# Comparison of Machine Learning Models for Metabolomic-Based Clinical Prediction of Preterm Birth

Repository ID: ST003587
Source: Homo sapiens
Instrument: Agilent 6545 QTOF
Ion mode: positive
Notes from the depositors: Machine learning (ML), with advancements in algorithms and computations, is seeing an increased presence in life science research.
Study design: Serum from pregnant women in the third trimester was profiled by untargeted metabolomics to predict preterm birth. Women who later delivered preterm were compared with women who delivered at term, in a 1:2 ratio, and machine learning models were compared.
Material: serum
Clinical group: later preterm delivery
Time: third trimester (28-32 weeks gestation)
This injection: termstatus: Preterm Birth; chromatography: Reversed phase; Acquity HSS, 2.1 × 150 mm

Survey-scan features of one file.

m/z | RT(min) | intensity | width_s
143.959 | 12.44 | 6.6e3 | 5
186.980 | 12.44 | 4.1e3 | 5
85.941 | 12.44 | 1.3e3 | 5
142.991 | 12.44 | 9.6e2 | 5
141.983 | 12.44 | 8.7e2 | 5
114.956 | 12.44 | 1.2e3 | 6
101.964 | 12.44 | 1.2e3 | 6
126.967 | 12.45 | 1.3e3 | 13
548.393 | 12.47 | 1.2e3 | 3
451.301 | 12.47 | 4.6e3 | 4
340.164 | 12.47 | 1.5e3 | 7
525.317 | 12.48 | 6.2e3 | 3
951.562 | 12.48 | 1.6e3 | 5
435.270 | 12.48 | 1.4e3 | 5
551.351 | 12.48 | 9.3e2 | 4
581.376 | 12.48 | 1.3e3 | 4
341.159 | 12.48 | 1.1e3 | 8
559.395 | 12.49 | 5.9e3 | 4
507.364 | 12.49 | 3.2e3 | 4
491.369 | 12.49 | 2.6e3 | 4
490.357 | 12.49 | 2.5e3 | 6
529.346 | 12.49 | 1.8e3 | 3
539.367 | 12.49 | 1.7e3 | 4
633.467 | 12.49 | 1.7e3 | 4
343.220 | 12.49 | 1.6e3 | 4
531.256 | 12.49 | 9.7e2 | 6
631.452 | 12.49 | 8.8e2 | 5
513.353 | 12.49 | 6.9e3 | 3
485.320 | 12.49 | 5.6e3 | 3
405.153 | 12.49 | 1.9e3 | 7
90.976 | 12.49 | 1.4e3 | 5
577.404 | 12.49 | 1.1e3 | 4
537.350 | 12.49 | 1.1e3 | 3
398.263 | 12.49 | 9.9e2 | 3
354.299 | 12.49 | 9.8e2 | 3
555.361 | 12.49 | 8.9e2 | 4
511.335 | 12.50 | 3.7e3 | 4
515.368 | 12.50 | 2.7e3 | 5
533.378 | 12.50 | 2.1e3 | 4
475.338 | 12.50 | 2.0e3 | 3
579.359 | 12.50 | 1.9e3 | 4
530.440 | 12.50 | 1.6e3 | 3
507.303 | 12.50 | 1.3e3 | 4
483.304 | 12.50 | 1.2e3 | 4
561.410 | 12.50 | 5.9e3 | 5
461.322 | 12.50 | 4.5e3 | 3
140.068 | 12.50 | 2.5e3 | 6
281.247 | 12.50 | 2.0e3 | 5
541.383 | 12.50 | 2.0e3 | 5
437.192 | 12.50 | 1.9e3 | 8
517.384 | 12.50 | 1.7e3 | 7
563.425 | 12.50 | 1.3e3 | 5
531.362 | 12.51 | 7.2e3 | 3
488.341 | 12.51 | 1.8e3 | 7
583.393 | 12.51 | 1.4e3 | 5
635.483 | 12.52 | 2.2e3 | 4
553.343 | 12.52 | 1.7e3 | 3
487.398 | 12.52 | 9.6e2 | 4
577.369 | 12.54 | 1.5e3 | 4
381.202 | 12.54 | 1.5e3 | 5
548.611 | 12.55 | 9.7e2 | 12
510.412 | 12.56 | 9.7e2 | 4
477.354 | 12.58 | 3.6e3 | 3
503.368 | 12.60 | 1.1e3 | 4
69.994 | 12.60 | 1.7e3 | 12
186.980 | 12.61 | 3.7e3 | 20
143.959 | 12.61 | 5.6e3 | 20
100.956 | 12.61 | 2.1e3 | 12
85.941 | 12.61 | 1.1e3 | 18
536.611 | 12.62 | 9.9e2 | 12
98.961 | 12.63 | 5.4e3 | 21
145.954 | 12.63 | 2.3e3 | 20
558.470 | 12.63 | 1.3e3 | 3
281.246 | 12.63 | 1.8e3 | 4
126.967 | 12.64 | 1.0e3 | 19
99.968 | 12.64 | 2.7e3 | 23
115.963 | 12.64 | 1.1e3 | 16
537.407 | 12.64 | 9.0e2 | 4
114.956 | 12.65 | 1.1e3 | 14
140.995 | 12.66 | 1.9e3 | 20
284.910 | 12.66 | 9.3e2 | 11
243.883 | 12.67 | 1.4e3 | 10
101.964 | 12.67 | 1.0e3 | 21
533.379 | 12.70 | 1.1e3 | 5
503.367 | 12.72 | 9.4e2 | 5
487.338 | 12.72 | 2.4e3 | 4
363.181 | 12.74 | 3.9e3 | 3
541.384 | 12.74 | 1.4e3 | 6
409.327 | 12.75 | 3.3e3 | 3
296.294 | 12.76 | 1.1e3 | 5
491.309 | 12.76 | 1.1e3 | 5
558.398 | 12.78 | 3.9e3 | 3
530.367 | 12.78 | 1.4e3 | 3
460.267 | 12.80 | 1.1e3 | 23
552.633 | 12.82 | 1.4e3 | 12
502.387 | 12.84 | 1.0e3 | 3
463.338 | 12.87 | 1.3e3 | 4
514.445 | 12.90 | 5.0e3 | 4
521.418 | 12.91 | 3.9e3 | 6
584.487 | 12.95 | 2.2e3 | 5
539.428 | 12.95 | 1.2e3 | 8
605.376 | 12.96 | 2.0e3 | 3
613.367 | 12.96 | 1.6e3 | 6
535.333 | 12.96 | 1.5e3 | 6
519.401 | 12.96 | 1.3e3 | 5
537.411 | 12.97 | 7.3e3 | 3
541.384 | 12.97 | 4.4e3 | 4
511.335 | 12.97 | 2.5e3 | 5
543.399 | 12.97 | 2.2e3 | 5
519.306 | 12.97 | 2.0e3 | 3
565.381 | 12.97 | 1.0e3 | 5
581.375 | 12.97 | 1.0e3 | 4
559.394 | 12.97 | 4.4e3 | 3
633.468 | 12.97 | 1.5e3 | 5
535.395 | 12.97 | 1.5e3 | 6
558.471 | 12.98 | 1.6e3 | 4
557.378 | 12.98 | 1.1e3 | 6
489.354 | 12.98 | 7.0e3 | 4
493.325 | 12.98 | 3.0e3 | 5
158.964 | 12.98 | 2.1e3 | 28
90.976 | 12.98 | 1.9e3 | 5
579.400 | 12.98 | 8.8e2 | 3
586.502 | 12.99 | 2.8e3 | 4
537.350 | 12.99 | 2.4e3 | 4
140.067 | 12.99 | 2.0e3 | 7
281.247 | 12.99 | 1.9e3 | 4
613.442 | 12.99 | 1.8e3 | 6
317.268 | 12.99 | 1.4e3 | 4
541.444 | 12.99 | 1.4e3 | 4
675.378 | 12.99 | 1.2e3 | 3
469.325 | 12.99 | 9.2e2 | 5
107.967 | 12.99 | 9.0e2 | 99
635.483 | 12.99 | 8.8e2 | 6
437.192 | 13.00 | 1.7e3 | 8
517.384 | 13.01 | 2.7e3 | 5
539.367 | 13.01 | 2.2e3 | 5
226.951 | 13.01 | 3.1e3 | 8
395.219 | 13.05 | 5.2e3 | 8
100.956 | 13.06 | 9.4e2 | 4
406.328 | 13.07 | 3.7e3 | 7
103.955 | 13.07 | 3.0e3 | 5
98.961 | 13.07 | 2.6e3 | 4
143.959 | 13.07 | 2.5e3 | 3
90.507 | 13.07 | 1.4e3 | 4
99.968 | 13.07 | 1.2e3 | 4
105.954 | 13.07 | 1.2e3 | 5
145.954 | 13.07 | 1.1e3 | 3
184.985 | 13.08 | 4.5e3 | 4
514.445 | 13.08 | 2.3e3 | 4
186.980 | 13.08 | 1.6e3 | 4
140.995 | 13.08 | 8.8e2 | 4
469.387 | 13.09 | 1.8e3 | 5
639.455 | 13.12 | 2.6e3 | 4
535.333 | 13.12 | 2.6e3 | 5
493.324 | 13.12 | 2.0e3 | 4
631.452 | 13.12 | 1.1e3 | 4
511.335 | 13.12 | 1.0e3 | 4
489.353 | 13.12 | 3.1e3 | 4
541.384 | 13.12 | 2.5e3 | 4
140.067 | 13.12 | 2.0e3 | 7
457.325 | 13.12 | 1.6e3 | 3
495.340 | 13.12 | 9.4e2 | 7
557.378 | 13.13 | 4.1e3 | 3
613.441 | 13.13 | 2.1e3 | 5
543.400 | 13.13 | 2.0e3 | 5
637.440 | 13.13 | 1.8e3 | 4
539.366 | 13.13 | 1.7e3 | 6
611.424 | 13.13 | 1.5e3 | 4
545.415 | 13.13 | 1.0e3 | 8
537.349 | 13.13 | 9.2e2 | 4
579.359 | 13.13 | 9.0e2 | 4
589.442 | 13.13 | 5.0e3 | 4
517.384 | 13.13 | 3.2e3 | 9
633.467 | 13.13 | 1.4e3 | 5
90.976 | 13.13 | 1.4e3 | 5
517.348 | 13.13 | 9.8e2 | 3
463.374 | 13.14 | 2.9e3 | 3
607.390 | 13.14 | 5.6e3 | 4
635.483 | 13.14 | 9.6e2 | 5
558.471 | 13.15 | 2.3e3 | 4
243.941 | 13.15 | 9.7e2 | 97
423.343 | 13.16 | 9.3e2 | 4
407.168 | 13.17 | 9.9e2 | 9
339.181 | 13.18 | 2.1e3 | 10
380.208 | 13.18 | 6.9e3 | 9
540.459 | 13.23 | 8.8e2 | 4
460.267 | 13.33 | 1.2e3 | 74
563.426 | 13.41 | 4.3e3 | 6
409.234 | 13.49 | 9.4e2 | 4
515.369 | 13.56 | 1.0e3 | 4
105.953 | 13.73 | 1.8e3 | 95
122.096 | 13.87 | 1.1e3 | 96
103.955 | 13.99 | 4.4e3 | 98
365.134 | 14.01 | 1.3e3 | 80
639.455 | 14.09 | 1.5e3 | 5
541.382 | 14.09 | 1.4e3 | 4
595.491 | 14.09 | 1.2e3 | 6
199.169 | 14.09 | 1.0e3 | 4
542.476 | 14.10 | 4.4e3 | 4
640.549 | 14.10 | 2.8e3 | 4
